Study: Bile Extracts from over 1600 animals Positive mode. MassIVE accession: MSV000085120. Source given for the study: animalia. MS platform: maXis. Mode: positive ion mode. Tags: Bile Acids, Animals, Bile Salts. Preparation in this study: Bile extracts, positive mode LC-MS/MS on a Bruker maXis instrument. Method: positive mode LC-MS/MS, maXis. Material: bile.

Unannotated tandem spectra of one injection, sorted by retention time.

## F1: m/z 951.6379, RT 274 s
| m/z | rel. int. |
|---|---|
| 170.050 | 125 |
| 337.249 | 71 |
| 339.267 | 59 |
| 354.207 | 24 |
| 354.278 | 336 |
| 355.279 | 78 |
| 372.287 | 216 |
| 373.292 | 42 |
| 390.301 | 43 |
| 408.309 | 83 |
| 409.310 | 25 |
| 508.307 | 999 |
| 509.311 | 335 |
| 510.308 | 87 |
| 526.319 | 194 |
| 527.316 | 55 |
| 528.319 | 20 |
| 544.329 | 77 |

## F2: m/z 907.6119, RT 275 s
| m/z | rel. int. |
|---|---|
| 227.143 | 49 |
| 319.242 | 33 |
| 337.247 | 187 |
| 338.262 | 62 |
| 354.279 | 999 |
| 355.281 | 246 |
| 356.283 | 38 |
| 372.221 | 52 |
| 372.290 | 592 |
| 373.288 | 123 |
| 374.304 | 28 |
| 390.301 | 180 |
| 408.315 | 360 |
| 409.322 | 59 |
| 464.281 | 348 |
| 465.288 | 89 |
| 466.293 | 32 |
| 508.313 | 40 |

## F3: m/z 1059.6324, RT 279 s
| m/z | rel. int. |
|---|---|
| 170.050 | 71 |
| 337.249 | 100 |
| 460.287 | 301 |
| 461.290 | 87 |
| 462.267 | 221 |
| 463.270 | 57 |
| 464.283 | 106 |
| 478.297 | 166 |
| 480.277 | 107 |
| 496.310 | 99 |
| 508.307 | 999 |
| 509.309 | 297 |
| 510.310 | 103 |
| 514.319 | 67 |
| 526.318 | 239 |
| 527.321 | 65 |
| 544.326 | 111 |
| 566.313 | 53 |

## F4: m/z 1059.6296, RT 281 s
| m/z | rel. int. |
|---|---|
| 170.050 | 78 |
| 337.253 | 40 |
| 339.267 | 37 |
| 460.285 | 62 |
| 462.266 | 204 |
| 463.270 | 61 |
| 464.280 | 93 |
| 480.277 | 84 |
| 494.291 | 63 |
| 498.290 | 53 |
| 508.308 | 999 |
| 509.310 | 304 |
| 510.311 | 98 |
| 526.317 | 223 |
| 527.322 | 92 |
| 530.307 | 44 |
| 544.327 | 102 |
| 566.311 | 46 |

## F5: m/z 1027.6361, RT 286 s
| m/z | rel. int. |
|---|---|
| 170.048 | 138 |
| 339.267 | 76 |
| 430.279 | 43 |
| 448.287 | 679 |
| 449.291 | 206 |
| 450.291 | 56 |
| 462.263 | 63 |
| 464.284 | 198 |
| 466.295 | 348 |
| 467.301 | 97 |
| 480.278 | 39 |
| 482.289 | 54 |
| 508.307 | 999 |
| 509.313 | 286 |
| 510.314 | 73 |
| 526.318 | 170 |
| 527.329 | 44 |
| 544.328 | 58 |

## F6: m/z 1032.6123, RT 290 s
| m/z | rel. int. |
|---|---|
| 399.327 | 40 |
| 417.340 | 64 |
| 462.268 | 121 |
| 463.273 | 46 |
| 464.283 | 999 |
| 465.285 | 277 |
| 466.281 | 85 |
| 475.339 | 37 |
| 479.285 | 34 |
| 480.279 | 62 |
| 481.273 | 28 |
| 482.292 | 152 |
| 483.300 | 50 |
| 494.283 | 38 |
| 497.292 | 43 |
| 498.285 | 59 |
| 500.298 | 49 |
| 508.306 | 43 |

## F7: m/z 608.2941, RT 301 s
| m/z | rel. int. |
|---|---|
| 104.116 | 18 |
| 148.009 | 21 |
| 162.027 | 22 |
| 184.072 | 63 |
| 197.130 | 20 |
| 207.162 | 19 |
| 227.186 | 17 |
| 241.172 | 17 |
| 243.134 | 18 |
| 327.261 | 17 |
| 329.244 | 26 |
| 554.247 | 21 |
| 572.260 | 21 |
| 590.217 | 29 |
| 590.269 | 86 |
| 591.282 | 31 |
| 592.302 | 17 |
| 608.292 | 999 |

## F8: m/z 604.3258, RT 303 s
| m/z | rel. int. |
|---|---|
| 99.059 | 216 |
| 127.052 | 95 |
| 130.052 | 314 |
| 145.064 | 999 |
| 153.067 | 90 |
| 177.036 | 766 |
| 178.021 | 219 |
| 181.061 | 171 |
| 184.076 | 410 |
| 195.046 | 246 |
| 199.022 | 116 |
| 199.072 | 513 |
| 217.032 | 203 |
| 256.091 | 150 |
| 274.101 | 126 |
| 288.064 | 101 |
| 306.063 | 101 |
| 545.295 | 100 |

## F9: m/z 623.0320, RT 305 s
| m/z | rel. int. |
|---|---|
| 287.946 | 52 |
| 289.937 | 44 |
| 290.927 | 42 |
| 291.940 | 46 |
| 331.952 | 120 |
| 351.957 | 74 |
| 393.969 | 194 |
| 413.977 | 124 |
| 415.964 | 132 |
| 455.990 | 187 |
| 457.980 | 65 |
| 475.993 | 197 |
| 477.988 | 357 |
| 478.988 | 56 |
| 540.004 | 999 |
| 541.009 | 153 |
| 558.018 | 375 |
| 623.031 | 987 |

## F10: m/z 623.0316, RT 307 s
| m/z | rel. int. |
|---|---|
| 125.994 | 50 |
| 269.939 | 48 |
| 287.947 | 50 |
| 289.944 | 74 |
| 331.956 | 83 |
| 351.957 | 81 |
| 393.969 | 238 |
| 413.977 | 144 |
| 415.974 | 147 |
| 455.986 | 181 |
| 457.984 | 63 |
| 475.996 | 201 |
| 477.988 | 317 |
| 478.982 | 48 |
| 540.007 | 941 |
| 541.011 | 115 |
| 558.016 | 328 |
| 623.032 | 999 |

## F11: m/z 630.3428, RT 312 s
| m/z | rel. int. |
|---|---|
| 99.060 | 203 |
| 127.052 | 72 |
| 130.053 | 340 |
| 145.063 | 999 |
| 153.065 | 88 |
| 177.035 | 729 |
| 178.019 | 184 |
| 181.058 | 189 |
| 194.035 | 86 |
| 195.042 | 246 |
| 199.072 | 588 |
| 211.074 | 81 |
| 231.044 | 137 |
| 256.095 | 287 |
| 274.106 | 188 |
| 288.061 | 127 |
| 306.074 | 197 |
| 355.224 | 100 |

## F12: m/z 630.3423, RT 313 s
| m/z | rel. int. |
|---|---|
| 99.059 | 265 |
| 130.052 | 388 |
| 131.046 | 83 |
| 145.063 | 999 |
| 146.062 | 89 |
| 153.070 | 131 |
| 177.034 | 490 |
| 178.017 | 129 |
| 181.062 | 125 |
| 194.038 | 85 |
| 195.044 | 200 |
| 199.072 | 517 |
| 231.037 | 105 |
| 256.094 | 295 |
| 274.104 | 124 |
| 288.065 | 123 |
| 306.069 | 163 |
| 446.269 | 85 |

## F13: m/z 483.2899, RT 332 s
| m/z | rel. int. |
|---|---|
| 119.090 | 63 |
| 126.024 | 62 |
| 130.052 | 65 |
| 131.046 | 56 |
| 133.103 | 62 |
| 135.120 | 67 |
| 145.106 | 83 |
| 155.020 | 59 |
| 162.026 | 65 |
| 173.133 | 54 |
| 177.034 | 314 |
| 184.074 | 999 |
| 185.076 | 65 |
| 201.167 | 123 |
| 215.177 | 58 |
| 245.221 | 60 |
| 253.191 | 64 |
| 383.330 | 86 |

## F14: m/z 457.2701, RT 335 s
| m/z | rel. int. |
|---|---|
| 104.110 | 70 |
| 112.023 | 98 |
| 158.028 | 53 |
| 169.047 | 70 |
| 184.073 | 116 |
| 215.048 | 575 |
| 216.054 | 60 |
| 234.219 | 54 |
| 251.183 | 158 |
| 268.210 | 115 |
| 294.224 | 999 |
| 295.228 | 223 |
| 336.230 | 82 |
| 354.244 | 782 |
| 355.247 | 171 |
| 397.249 | 351 |
| 398.250 | 86 |
| 457.276 | 110 |

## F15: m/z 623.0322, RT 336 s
| m/z | rel. int. |
|---|---|
| 287.950 | 57 |
| 289.947 | 58 |
| 290.927 | 56 |
| 331.951 | 129 |
| 333.952 | 67 |
| 351.955 | 73 |
| 353.955 | 76 |
| 393.970 | 217 |
| 413.979 | 148 |
| 415.972 | 118 |
| 455.986 | 205 |
| 457.984 | 80 |
| 475.995 | 264 |
| 477.987 | 412 |
| 540.005 | 969 |
| 541.009 | 122 |
| 558.019 | 271 |
| 623.030 | 999 |

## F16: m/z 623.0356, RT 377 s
| m/z | rel. int. |
|---|---|
| 184.073 | 81 |
| 247.935 | 73 |
| 289.943 | 74 |
| 329.959 | 80 |
| 331.954 | 153 |
| 351.959 | 84 |
| 393.969 | 232 |
| 413.976 | 211 |
| 415.973 | 172 |
| 455.986 | 165 |
| 457.982 | 98 |
| 475.999 | 233 |
| 477.989 | 403 |
| 540.007 | 999 |
| 541.012 | 98 |
| 558.016 | 350 |
| 559.024 | 72 |
| 623.033 | 908 |

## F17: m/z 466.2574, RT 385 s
| m/z | rel. int. |
|---|---|
| 98.988 | 40 |
| 125.003 | 37 |
| 152.037 | 86 |
| 171.112 | 45 |
| 184.076 | 293 |
| 186.020 | 49 |
| 201.168 | 49 |
| 215.182 | 42 |
| 292.300 | 90 |
| 294.316 | 999 |
| 295.316 | 216 |
| 303.226 | 45 |
| 312.322 | 126 |
| 378.250 | 52 |
| 379.242 | 42 |
| 392.300 | 54 |
| 464.255 | 67 |
| 466.256 | 613 |

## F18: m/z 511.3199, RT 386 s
| m/z | rel. int. |
|---|---|
| 102.057 | 122 |
| 104.112 | 229 |
| 109.108 | 164 |
| 116.022 | 273 |
| 121.100 | 188 |
| 125.000 | 130 |
| 135.120 | 126 |
| 144.016 | 249 |
| 149.096 | 100 |
| 162.023 | 399 |
| 168.079 | 402 |
| 184.076 | 999 |
| 188.040 | 133 |
| 205.064 | 237 |
| 247.243 | 221 |
| 339.231 | 103 |
| 367.315 | 180 |
| 509.360 | 95 |

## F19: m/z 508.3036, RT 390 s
| m/z | rel. int. |
|---|---|
| 98.986 | 85 |
| 104.108 | 284 |
| 109.104 | 83 |
| 125.002 | 133 |
| 137.048 | 97 |
| 155.012 | 244 |
| 168.084 | 373 |
| 181.152 | 51 |
| 184.073 | 999 |
| 185.077 | 77 |
| 195.010 | 53 |
| 202.068 | 69 |
| 244.059 | 59 |
| 258.077 | 49 |
| 267.264 | 62 |
| 367.312 | 116 |
| 449.221 | 98 |
| 449.253 | 103 |

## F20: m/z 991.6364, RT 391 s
| m/z | rel. int. |
|---|---|
| 155.010 | 73 |
| 184.077 | 52 |
| 198.051 | 35 |
| 294.314 | 199 |
| 295.317 | 55 |
| 312.326 | 136 |
| 313.330 | 42 |
| 341.306 | 218 |
| 342.305 | 61 |
| 421.269 | 55 |
| 448.316 | 168 |
| 449.319 | 44 |
| 466.327 | 999 |
| 467.333 | 253 |
| 468.341 | 46 |
| 508.303 | 41 |
| 524.375 | 75 |
| 526.317 | 54 |

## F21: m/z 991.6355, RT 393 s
| m/z | rel. int. |
|---|---|
| 104.110 | 113 |
| 155.015 | 153 |
| 184.074 | 248 |
| 260.056 | 76 |
| 294.315 | 190 |
| 312.331 | 186 |
| 341.303 | 999 |
| 342.303 | 212 |
| 392.299 | 81 |
| 421.272 | 240 |
| 448.315 | 244 |
| 466.328 | 963 |
| 467.287 | 96 |
| 467.336 | 301 |
| 508.300 | 80 |
| 510.384 | 85 |
| 524.365 | 175 |
| 526.309 | 192 |

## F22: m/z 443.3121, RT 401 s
| m/z | rel. int. |
|---|---|
| 107.092 | 373 |
| 109.107 | 389 |
| 117.075 | 458 |
| 119.063 | 389 |
| 120.085 | 400 |
| 130.052 | 831 |
| 137.091 | 368 |
| 175.078 | 352 |
| 184.076 | 999 |
| 185.071 | 373 |
| 195.106 | 458 |
| 203.184 | 773 |
| 241.103 | 352 |
| 294.314 | 421 |
| 384.340 | 389 |
| 409.319 | 421 |
| 414.329 | 400 |

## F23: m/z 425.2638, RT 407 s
| m/z | rel. int. |
|---|---|
| 135.087 | 44 |
| 143.008 | 44 |
| 184.075 | 43 |
| 185.106 | 56 |
| 199.153 | 47 |
| 207.121 | 49 |
| 209.123 | 44 |
| 228.975 | 47 |
| 260.062 | 58 |
| 286.305 | 45 |
| 354.242 | 54 |
| 370.336 | 58 |
| 376.344 | 42 |
| 387.209 | 71 |
| 390.350 | 45 |
| 391.344 | 43 |
| 425.264 | 999 |

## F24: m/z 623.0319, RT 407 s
| m/z | rel. int. |
|---|---|
| 269.936 | 70 |
| 283.021 | 76 |
| 331.954 | 125 |
| 341.301 | 75 |
| 351.961 | 90 |
| 373.962 | 71 |
| 393.971 | 235 |
| 413.975 | 155 |
| 415.971 | 113 |
| 455.980 | 175 |
| 457.981 | 77 |
| 475.991 | 230 |
| 477.932 | 70 |
| 477.989 | 309 |
| 540.005 | 831 |
| 541.006 | 124 |
| 558.017 | 391 |
| 623.030 | 999 |

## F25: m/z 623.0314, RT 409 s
| m/z | rel. int. |
|---|---|
| 269.936 | 58 |
| 287.947 | 60 |
| 289.946 | 61 |
| 329.954 | 73 |
| 331.953 | 96 |
| 341.300 | 63 |
| 351.957 | 90 |
| 393.969 | 199 |
| 413.977 | 173 |
| 415.974 | 118 |
| 455.986 | 167 |
| 457.984 | 72 |
| 475.995 | 181 |
| 477.991 | 414 |
| 540.006 | 999 |
| 541.007 | 122 |
| 558.020 | 322 |
| 623.029 | 855 |

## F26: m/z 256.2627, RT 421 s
| m/z | rel. int. |
|---|---|
| 102.096 | 225 |
| 107.091 | 80 |
| 109.111 | 66 |
| 116.112 | 77 |
| 121.107 | 103 |
| 134.099 | 42 |
| 137.092 | 39 |
| 139.119 | 39 |
| 149.138 | 49 |
| 157.092 | 42 |
| 186.187 | 45 |
| 254.205 | 39 |
| 256.260 | 999 |

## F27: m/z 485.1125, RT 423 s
| m/z | rel. int. |
|---|---|
| 104.113 | 58 |
| 140.072 | 51 |
| 184.043 | 40 |
| 184.075 | 195 |
| 203.074 | 41 |
| 224.069 | 46 |
| 225.051 | 58 |
| 226.045 | 40 |
| 227.024 | 57 |
| 227.045 | 68 |
| 263.050 | 84 |
| 285.010 | 35 |
| 300.051 | 32 |
| 301.058 | 85 |
| 319.089 | 123 |
| 319.113 | 208 |
| 375.174 | 216 |
| 485.114 | 999 |

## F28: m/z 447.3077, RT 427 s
| m/z | rel. int. |
|---|---|
| 118.092 | 62 |
| 152.061 | 70 |
| 184.076 | 178 |
| 201.085 | 57 |
| 281.227 | 63 |
| 341.204 | 208 |
| 369.237 | 999 |
| 370.243 | 101 |
| 371.247 | 70 |
| 386.238 | 68 |
| 387.240 | 105 |
| 401.201 | 71 |
| 401.255 | 97 |
| 402.349 | 93 |
| 415.270 | 130 |
| 415.296 | 105 |
| 445.268 | 65 |
| 447.305 | 322 |

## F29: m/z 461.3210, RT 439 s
| m/z | rel. int. |
|---|---|
| 109.103 | 40 |
| 140.994 | 38 |
| 184.071 | 109 |
| 197.020 | 49 |
| 229.120 | 113 |
| 341.299 | 60 |
| 347.263 | 67 |
| 348.258 | 60 |
| 349.271 | 48 |
| 369.011 | 32 |
| 369.237 | 999 |
| 370.236 | 273 |
| 386.246 | 40 |
| 415.225 | 74 |
| 415.276 | 381 |
| 416.286 | 111 |
| 459.312 | 113 |
| 461.323 | 554 |

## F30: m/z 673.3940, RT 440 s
| m/z | rel. int. |
|---|---|
| 126.058 | 149 |
| 138.058 | 145 |
| 144.069 | 244 |
| 168.066 | 137 |
| 184.073 | 738 |
| 186.078 | 721 |
| 204.089 | 745 |
| 228.241 | 60 |
| 252.271 | 75 |
| 264.263 | 999 |
| 265.269 | 189 |
| 282.271 | 126 |
| 350.138 | 82 |
| 474.465 | 95 |
| 476.473 | 58 |
| 492.468 | 314 |
| 493.447 | 117 |
| 493.477 | 164 |

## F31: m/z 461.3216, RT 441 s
| m/z | rel. int. |
|---|---|
| 141.001 | 55 |
| 147.117 | 53 |
| 195.004 | 94 |
| 216.114 | 52 |
| 229.120 | 97 |
| 341.297 | 81 |
| 347.265 | 70 |
| 369.156 | 50 |
| 369.237 | 999 |
| 370.240 | 164 |
| 371.238 | 50 |
| 387.245 | 77 |
| 415.273 | 422 |
| 415.407 | 52 |
| 416.280 | 89 |
| 421.298 | 72 |
| 459.310 | 76 |
| 461.322 | 525 |

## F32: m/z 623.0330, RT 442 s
| m/z | rel. int. |
|---|---|
| 287.941 | 83 |
| 289.945 | 94 |
| 331.950 | 128 |
| 351.964 | 121 |
| 391.975 | 67 |
| 393.968 | 215 |
| 413.974 | 164 |
| 415.974 | 114 |
| 455.986 | 164 |
| 457.972 | 74 |
| 475.993 | 199 |
| 477.989 | 423 |
| 478.987 | 74 |
| 540.007 | 999 |
| 541.004 | 131 |
| 557.967 | 84 |
| 558.020 | 277 |
| 623.033 | 874 |

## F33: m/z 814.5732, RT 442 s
| m/z | rel. int. |
|---|---|
| 146.984 | 77 |
| 184.074 | 999 |
| 185.075 | 106 |
| 186.081 | 40 |
| 631.509 | 48 |
| 632.509 | 31 |
| 755.500 | 106 |
| 756.509 | 47 |
| 814.574 | 49 |

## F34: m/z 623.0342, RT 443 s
| m/z | rel. int. |
|---|---|
| 274.936 | 61 |
| 289.942 | 85 |
| 329.955 | 68 |
| 331.955 | 190 |
| 333.946 | 67 |
| 351.961 | 62 |
| 352.941 | 70 |
| 393.971 | 292 |
| 413.976 | 200 |
| 415.971 | 213 |
| 455.989 | 232 |
| 457.980 | 77 |
| 475.993 | 234 |
| 477.985 | 404 |
| 540.006 | 999 |
| 541.010 | 107 |
| 558.016 | 330 |
| 623.033 | 915 |

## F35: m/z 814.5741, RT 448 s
| m/z | rel. int. |
|---|---|
| 146.984 | 112 |
| 184.074 | 999 |
| 185.078 | 79 |
| 186.078 | 42 |
| 609.512 | 22 |
| 610.526 | 28 |
| 629.442 | 24 |
| 631.510 | 94 |
| 632.505 | 46 |
| 635.504 | 37 |
| 755.381 | 25 |
| 755.499 | 209 |
| 756.504 | 79 |
| 757.508 | 38 |
| 759.498 | 20 |
| 814.569 | 65 |

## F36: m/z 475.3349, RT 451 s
| m/z | rel. int. |
|---|---|
| 131.092 | 121 |
| 184.075 | 195 |
| 185.077 | 84 |
| 195.005 | 64 |
| 216.114 | 75 |
| 307.110 | 161 |
| 347.245 | 99 |
| 363.165 | 204 |
| 369.162 | 91 |
| 369.239 | 999 |
| 370.218 | 121 |
| 370.247 | 287 |
| 387.230 | 94 |
| 415.211 | 65 |
| 415.274 | 156 |
| 429.283 | 66 |
| 431.323 | 66 |
| 475.334 | 323 |

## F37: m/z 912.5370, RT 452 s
| m/z | rel. int. |
|---|---|
| 184.073 | 911 |
| 185.079 | 146 |
| 481.358 | 56 |
| 607.335 | 63 |
| 640.381 | 53 |
| 729.315 | 71 |
| 729.468 | 999 |
| 730.478 | 616 |
| 731.499 | 460 |
| 732.520 | 313 |
| 853.341 | 59 |
| 853.472 | 286 |
| 854.470 | 154 |
| 855.455 | 119 |
| 855.518 | 180 |
| 856.458 | 62 |
| 856.547 | 82 |
| 912.536 | 169 |

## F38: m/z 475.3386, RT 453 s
| m/z | rel. int. |
|---|---|
| 184.073 | 382 |
| 195.128 | 67 |
| 229.117 | 67 |
| 251.035 | 107 |
| 279.180 | 70 |
| 285.182 | 82 |
| 307.110 | 115 |
| 347.261 | 91 |
| 363.160 | 67 |
| 369.237 | 999 |
| 370.243 | 401 |
| 387.248 | 86 |
| 415.273 | 289 |
| 416.296 | 73 |
| 429.290 | 87 |
| 435.327 | 85 |
| 453.334 | 112 |
| 475.334 | 236 |

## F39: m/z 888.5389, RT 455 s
| m/z | rel. int. |
|---|---|
| 146.985 | 29 |
| 184.074 | 350 |
| 185.077 | 20 |
| 403.245 | 28 |
| 705.294 | 28 |
| 705.469 | 999 |
| 706.475 | 493 |
| 707.481 | 138 |
| 829.331 | 25 |
| 829.470 | 226 |
| 830.467 | 122 |
| 831.472 | 47 |
| 888.535 | 127 |

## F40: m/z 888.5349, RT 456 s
| m/z | rel. int. |
|---|---|
| 146.985 | 41 |
| 184.074 | 999 |
| 185.068 | 29 |
| 186.080 | 35 |
| 560.259 | 40 |
| 684.502 | 35 |
| 705.336 | 58 |
| 705.471 | 804 |
| 706.371 | 35 |
| 706.476 | 243 |
| 707.469 | 59 |
| 771.466 | 31 |
| 829.458 | 203 |
| 830.426 | 50 |
| 830.455 | 60 |
| 830.510 | 49 |
| 831.481 | 45 |
| 888.522 | 61 |

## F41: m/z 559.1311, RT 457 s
| m/z | rel. int. |
|---|---|
| 184.073 | 12 |
| 223.062 | 36 |
| 224.070 | 18 |
| 225.043 | 26 |
| 226.041 | 13 |
| 227.047 | 23 |
| 284.976 | 12 |
| 285.003 | 11 |
| 286.998 | 13 |
| 299.058 | 19 |
| 300.046 | 12 |
| 301.058 | 40 |
| 302.065 | 12 |
| 305.027 | 10 |
| 355.073 | 13 |
| 357.056 | 28 |
| 358.060 | 19 |
| 559.131 | 999 |

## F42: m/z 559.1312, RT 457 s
| m/z | rel. int. |
|---|---|
| 184.075 | 20 |
| 223.068 | 28 |
| 225.048 | 39 |
| 226.046 | 27 |
| 227.042 | 25 |
| 228.051 | 14 |
| 285.015 | 11 |
| 286.029 | 14 |
| 299.064 | 18 |
| 300.059 | 11 |
| 301.052 | 50 |
| 302.058 | 19 |
| 305.023 | 23 |
| 356.078 | 16 |
| 357.067 | 20 |
| 358.047 | 12 |
| 358.069 | 15 |
| 559.130 | 999 |

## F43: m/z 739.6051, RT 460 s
| m/z | rel. int. |
|---|---|
| 145.060 | 27 |
| 146.982 | 42 |
| 149.134 | 27 |
| 184.075 | 556 |
| 185.081 | 41 |
| 186.086 | 38 |
| 204.087 | 28 |
| 321.023 | 26 |
| 330.278 | 27 |
| 377.257 | 30 |
| 378.259 | 41 |
| 379.262 | 36 |
| 381.297 | 999 |
| 382.303 | 314 |
| 383.207 | 27 |
| 383.304 | 36 |
| 384.173 | 31 |
| 603.549 | 48 |

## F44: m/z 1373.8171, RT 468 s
| m/z | rel. int. |
|---|---|
| 186.076 | 90 |
| 204.087 | 999 |
| 205.090 | 85 |
| 264.266 | 97 |
| 350.142 | 348 |
| 351.147 | 56 |
| 366.137 | 98 |
| 502.497 | 74 |
| 520.505 | 684 |
| 521.510 | 232 |
| 522.508 | 41 |
| 538.515 | 131 |
| 539.523 | 46 |
| 682.562 | 146 |
| 683.565 | 63 |
| 700.567 | 40 |
| 844.610 | 63 |
| 845.612 | 36 |

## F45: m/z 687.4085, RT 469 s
| m/z | rel. int. |
|---|---|
| 126.058 | 250 |
| 138.056 | 160 |
| 144.067 | 127 |
| 168.071 | 106 |
| 184.074 | 351 |
| 186.077 | 501 |
| 187.079 | 52 |
| 204.087 | 758 |
| 205.091 | 97 |
| 252.267 | 92 |
| 264.270 | 999 |
| 265.268 | 115 |
| 282.281 | 122 |
| 350.140 | 41 |
| 502.489 | 85 |
| 503.501 | 48 |
| 520.506 | 398 |
| 521.510 | 140 |

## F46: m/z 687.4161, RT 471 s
| m/z | rel. int. |
|---|---|
| 126.058 | 161 |
| 138.057 | 145 |
| 144.068 | 173 |
| 168.068 | 67 |
| 184.074 | 540 |
| 186.075 | 416 |
| 204.087 | 709 |
| 264.268 | 999 |
| 265.271 | 93 |
| 282.278 | 145 |
| 350.151 | 50 |
| 490.474 | 49 |
| 502.499 | 85 |
| 510.481 | 52 |
| 520.505 | 350 |
| 521.510 | 69 |
| 522.515 | 61 |
| 528.493 | 50 |

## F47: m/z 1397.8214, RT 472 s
| m/z | rel. int. |
|---|---|
| 186.076 | 115 |
| 204.086 | 999 |
| 205.087 | 93 |
| 260.237 | 81 |
| 350.142 | 363 |
| 351.150 | 59 |
| 366.140 | 143 |
| 367.136 | 57 |
| 544.507 | 516 |
| 545.506 | 202 |
| 546.510 | 61 |
| 562.518 | 199 |
| 563.511 | 72 |
| 706.552 | 101 |
| 707.561 | 96 |
| 868.624 | 58 |
| 1395.764 | 109 |
| 1395.806 | 109 |

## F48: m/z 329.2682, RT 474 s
| m/z | rel. int. |
|---|---|
| 95.089 | 39 |
| 124.998 | 75 |
| 127.007 | 33 |
| 179.116 | 31 |
| 184.023 | 64 |
| 184.074 | 999 |
| 185.080 | 71 |
| 228.095 | 32 |
| 228.232 | 52 |
| 264.230 | 62 |
| 264.269 | 630 |
| 265.271 | 191 |
| 312.315 | 31 |
| 327.061 | 31 |

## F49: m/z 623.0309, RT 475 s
| m/z | rel. int. |
|---|---|
| 125.994 | 95 |
| 245.936 | 70 |
| 287.950 | 100 |
| 289.945 | 109 |
| 331.952 | 167 |
| 393.962 | 219 |
| 395.965 | 83 |
| 413.979 | 135 |
| 415.976 | 126 |
| 455.986 | 178 |
| 456.985 | 81 |
| 475.994 | 211 |
| 477.992 | 407 |
| 478.985 | 77 |
| 540.005 | 999 |
| 540.997 | 120 |
| 558.016 | 374 |
| 623.035 | 780 |

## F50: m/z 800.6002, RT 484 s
| m/z | rel. int. |
|---|---|
| 104.109 | 101 |
| 132.103 | 31 |
| 146.981 | 31 |
| 184.074 | 999 |
| 185.078 | 87 |
| 186.076 | 27 |
| 800.604 | 342 |

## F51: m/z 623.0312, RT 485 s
| m/z | rel. int. |
|---|---|
| 287.941 | 66 |
| 289.939 | 111 |
| 291.937 | 86 |
| 331.954 | 112 |
| 333.946 | 69 |
| 351.956 | 120 |
| 373.968 | 66 |
| 393.962 | 221 |
| 413.976 | 209 |
| 415.969 | 140 |
| 416.941 | 64 |
| 455.988 | 235 |
| 475.990 | 177 |
| 477.987 | 316 |
| 540.006 | 999 |
| 541.007 | 142 |
| 558.018 | 385 |
| 623.034 | 785 |

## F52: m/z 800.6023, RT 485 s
| m/z | rel. int. |
|---|---|
| 104.111 | 101 |
| 132.105 | 61 |
| 146.984 | 40 |
| 184.074 | 999 |
| 185.077 | 68 |
| 186.082 | 20 |
| 800.605 | 332 |

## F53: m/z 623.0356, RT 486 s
| m/z | rel. int. |
|---|---|
| 269.932 | 88 |
| 329.956 | 86 |
| 331.954 | 128 |
| 349.965 | 71 |
| 351.962 | 72 |
| 393.970 | 219 |
| 413.983 | 186 |
| 415.964 | 136 |
| 455.980 | 203 |
| 457.968 | 57 |
| 457.986 | 65 |
| 475.982 | 176 |
| 477.988 | 384 |
| 478.990 | 59 |
| 540.004 | 999 |
| 541.010 | 97 |
| 558.017 | 339 |
| 623.037 | 926 |

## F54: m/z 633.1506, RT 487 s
| m/z | rel. int. |
|---|---|
| 169.054 | 13 |
| 223.057 | 20 |
| 225.247 | 13 |
| 227.045 | 13 |
| 248.135 | 20 |
| 274.257 | 14 |
| 285.004 | 22 |
| 286.013 | 23 |
| 299.033 | 14 |
| 299.062 | 27 |
| 300.055 | 20 |
| 301.063 | 16 |
| 302.056 | 16 |
| 308.121 | 13 |
| 357.063 | 21 |
| 358.074 | 21 |
| 631.393 | 15 |
| 633.150 | 999 |

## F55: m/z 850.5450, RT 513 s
| m/z | rel. int. |
|---|---|
| 146.985 | 974 |
| 164.994 | 106 |
| 184.074 | 999 |
| 185.081 | 88 |
| 577.525 | 266 |
| 599.502 | 603 |
| 600.500 | 146 |
| 667.466 | 586 |
| 668.470 | 264 |
| 669.475 | 118 |
| 723.499 | 445 |
| 724.501 | 190 |
| 782.571 | 867 |
| 783.569 | 416 |
| 784.583 | 112 |
| 791.462 | 180 |
| 792.484 | 122 |
| 850.546 | 226 |

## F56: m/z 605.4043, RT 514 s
| m/z | rel. int. |
|---|---|
| 161.060 | 167 |
| 179.073 | 192 |
| 189.055 | 67 |
| 197.090 | 70 |
| 207.071 | 180 |
| 225.077 | 689 |
| 226.087 | 62 |
| 227.073 | 42 |
| 381.151 | 49 |
| 433.189 | 39 |
| 433.248 | 195 |
| 434.263 | 60 |
| 493.272 | 249 |
| 494.277 | 72 |
| 545.373 | 210 |
| 546.382 | 121 |
| 603.457 | 92 |
| 605.405 | 999 |

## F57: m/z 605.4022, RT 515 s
| m/z | rel. int. |
|---|---|
| 133.071 | 57 |
| 161.061 | 68 |
| 162.066 | 40 |
| 179.070 | 120 |
| 197.081 | 82 |
| 207.067 | 165 |
| 225.077 | 719 |
| 243.091 | 65 |
| 433.263 | 99 |
| 434.259 | 85 |
| 490.316 | 45 |
| 493.274 | 102 |
| 494.258 | 55 |
| 545.385 | 236 |
| 546.373 | 108 |
| 602.439 | 124 |
| 603.443 | 151 |
| 605.404 | 999 |

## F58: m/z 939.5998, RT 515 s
| m/z | rel. int. |
|---|---|
| 146.982 | 15 |
| 184.077 | 29 |
| 244.994 | 8 |
| 582.246 | 6 |
| 599.458 | 7 |
| 639.442 | 6 |
| 661.419 | 17 |
| 662.408 | 8 |
| 663.407 | 6 |
| 723.514 | 6 |
| 724.509 | 6 |
| 782.580 | 11 |
| 783.539 | 7 |
| 937.196 | 6 |
| 937.478 | 8 |
| 937.586 | 20 |
| 937.675 | 10 |
| 939.600 | 999 |

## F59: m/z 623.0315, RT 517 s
| m/z | rel. int. |
|---|---|
| 287.941 | 90 |
| 289.940 | 94 |
| 331.944 | 106 |
| 351.957 | 142 |
| 353.950 | 97 |
| 393.969 | 323 |
| 413.978 | 96 |
| 415.971 | 288 |
| 455.981 | 186 |
| 475.993 | 191 |
| 477.988 | 476 |
| 478.964 | 90 |
| 539.862 | 85 |
| 540.001 | 927 |
| 540.997 | 92 |
| 557.987 | 191 |
| 558.019 | 267 |
| 623.035 | 999 |

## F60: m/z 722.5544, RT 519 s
| m/z | rel. int. |
|---|---|
| 98.991 | 48 |
| 113.102 | 46 |
| 135.111 | 41 |
| 146.985 | 53 |
| 156.123 | 53 |
| 184.074 | 999 |
| 185.079 | 107 |
| 186.084 | 42 |
| 362.165 | 59 |
| 363.217 | 80 |
| 385.253 | 61 |
| 541.439 | 52 |
| 561.524 | 53 |
| 578.485 | 58 |
| 685.422 | 51 |
| 719.507 | 52 |
| 720.493 | 73 |
| 722.560 | 618 |
